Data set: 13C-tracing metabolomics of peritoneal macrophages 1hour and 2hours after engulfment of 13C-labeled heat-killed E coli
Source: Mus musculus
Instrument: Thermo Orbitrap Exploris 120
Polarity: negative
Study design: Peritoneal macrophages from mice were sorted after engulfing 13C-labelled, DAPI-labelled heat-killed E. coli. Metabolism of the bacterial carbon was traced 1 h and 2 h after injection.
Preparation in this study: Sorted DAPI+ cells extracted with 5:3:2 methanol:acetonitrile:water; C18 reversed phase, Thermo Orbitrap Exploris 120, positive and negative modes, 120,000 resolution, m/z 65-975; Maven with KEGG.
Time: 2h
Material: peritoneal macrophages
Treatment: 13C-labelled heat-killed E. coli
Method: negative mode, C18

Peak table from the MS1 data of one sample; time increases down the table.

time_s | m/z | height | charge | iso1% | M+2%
38 | 485.003 | 4.8e5 | - | - | -
38 | 292.966 | 3.4e5 | - | - | -
38 | 442.956 | 2.4e5 | - | - | -
38 | 486.962 | 2.4e5 | - | - | -
38 | 404.959 | 1.9e5 | - | - | -
38 | 330.964 | 1.7e5 | - | - | -
38 | 568.965 | 1.6e5 | - | - | -
38 | 500.977 | 1.3e5 | - | - | -
38 | 224.978 | 1.3e5 | - | - | -
38 | 472.946 | 1.2e5 | - | - | -
38 | 390.943 | 1.1e5 | - | - | -
38 | 414.962 | 1.1e5 | - | - | -
38 | 562.936 | 1.1e5 | - | - | -
38 | 185.043 | 1.1e5 | - | - | -
38 | 254.926 | 1.0e5 | - | - | -
38 | 278.950 | 1.0e5 | - | - | -
38 | 298.932 | 9.2e4 | - | - | -
38 | 467.994 | 9.0e4 | - | - | -
38 | 428.941 | 8.9e4 | - | - | -
38 | 508.965 | 8.3e4 | - | - | -
38 | 548.921 | 7.9e4 | - | - | -
38 | 592.947 | 7.8e4 | - | - | -
38 | 284.123 | 7.6e4 | - | - | -
38 | 270.107 | 7.5e4 | - | - | -
38 | 364.940 | 7.5e4 | - | - | -
38 | 144.973 | 7.4e4 | - | - | -
38 | 510.980 | 7.1e4 | - | - | -
38 | 207.969 | 7.0e4 | - | - | -
38 | 432.927 | 6.7e4 | - | - | -
38 | 480.990 | 6.4e4 | - | - | -
38 | 574.993 | 6.4e4 | - | - | -
38 | 439.962 | 6.0e4 | - | - | -
38 | 173.104 | 2.7e5 | - | - | -
38 | 238.994 | 1.8e5 | - | - | -
38 | 418.974 | 1.8e5 | - | - | -
38 | 336.971 | 1.3e5 | - | - | -
38 | 428.977 | 1.2e5 | - | - | -
38 | 444.951 | 9.5e4 | - | - | -
38 | 412.946 | 8.3e4 | - | - | -
38 | 284.916 | 8.0e4 | - | - | -
38 | 371.975 | 7.5e4 | - | - | -
38 | 426.961 | 7.2e4 | - | - | -
38 | 385.991 | 6.7e4 | - | - | -
38 | 592.926 | 6.1e4 | - | - | -
38 | 255.108 | 6.1e4 | - | - | -
38 | 199.070 | 6.1e4 | - | - | -
38 | 222.098 | 3.1e5 | - | - | -
38 | 98.025 | 1.1e5 | - | - | -
38 | 278.987 | 9.1e4 | - | - | -
39 | 203.104 | 9.9e4 | - | - | -
39 | 316.979 | 7.2e4 | - | - | -
39 | 259.130 | 1.1e5 | - | - | -
39 | 348.065 | 6.2e4 | - | - | -
39 | 198.075 | 5.7e5 | 1 | 9 | -
39 | 219.015 | 5.6e5 | - | - | -
39 | 135.031 | 5.5e5 | - | - | -
39 | 142.999 | 5.4e5 | - | - | -
39 | 216.031 | 5.2e5 | 1 | 18 | -
39 | 217.119 | 4.3e5 | - | - | -
39 | 111.009 | 4.2e5 | - | - | -
39 | 173.093 | 3.6e5 | - | - | -
39 | 230.047 | 3.4e5 | - | - | -
39 | 203.092 | 3.2e5 | - | - | -
39 | 248.054 | 2.7e5 | - | - | -
39 | 237.088 | 2.5e5 | - | - | -
39 | 187.109 | 2.5e5 | - | - | -
39 | 137.036 | 2.3e5 | - | - | -
39 | 205.035 | 2.3e5 | - | - | -
39 | 242.078 | 2.1e5 | - | - | -
39 | 226.996 | 2.0e5 | - | - | -
39 | 85.029 | 2.0e5 | - | - | -
39 | 262.070 | 2.0e5 | - | - | -
39 | 289.068 | 1.9e5 | - | - | -
39 | 335.061 | 1.9e5 | - | - | -
39 | 244.130 | 1.9e5 | - | - | -
39 | 191.020 | 1.8e5 | - | - | -
39 | 231.135 | 1.6e5 | - | - | -
39 | 185.082 | 1.5e5 | - | - | -
39 | 233.030 | 1.3e5 | - | - | -
39 | 145.014 | 1.3e5 | - | - | -
39 | 143.071 | 1.2e5 | - | - | -
39 | 111.020 | 1.1e5 | - | - | -
39 | 214.049 | 8.8e4 | - | - | -
39 | 215.092 | 8.5e4 | - | - | -
39 | 280.078 | 8.0e4 | - | - | -
39 | 166.996 | 6.3e4 | - | - | -
39 | 181.012 | 6.2e4 | - | - | -
40 | 239.078 | 1.1e5 | - | - | -
40 | 201.124 | 9.9e4 | - | - | -
40 | 251.104 | 9.2e4 | - | - | -
40 | 121.030 | 1.5e5 | - | - | -
40 | 228.064 | 5.8e4 | - | - | -
40 | 212.090 | 3.7e5 | 1 | 11 | -
40 | 248.960 | 1.2e5 | - | - | -
40 | 312.095 | 9.4e4 | - | - | -
40 | 400.946 | 6.5e4 | - | - | -
40 | 221.121 | 6.0e4 | - | - | -
40 | 89.024 | 4.6e5 | - | - | -
40 | 181.009 | 4.5e5 | - | - | -
40 | 78.919 | 4.4e5 | - | - | -
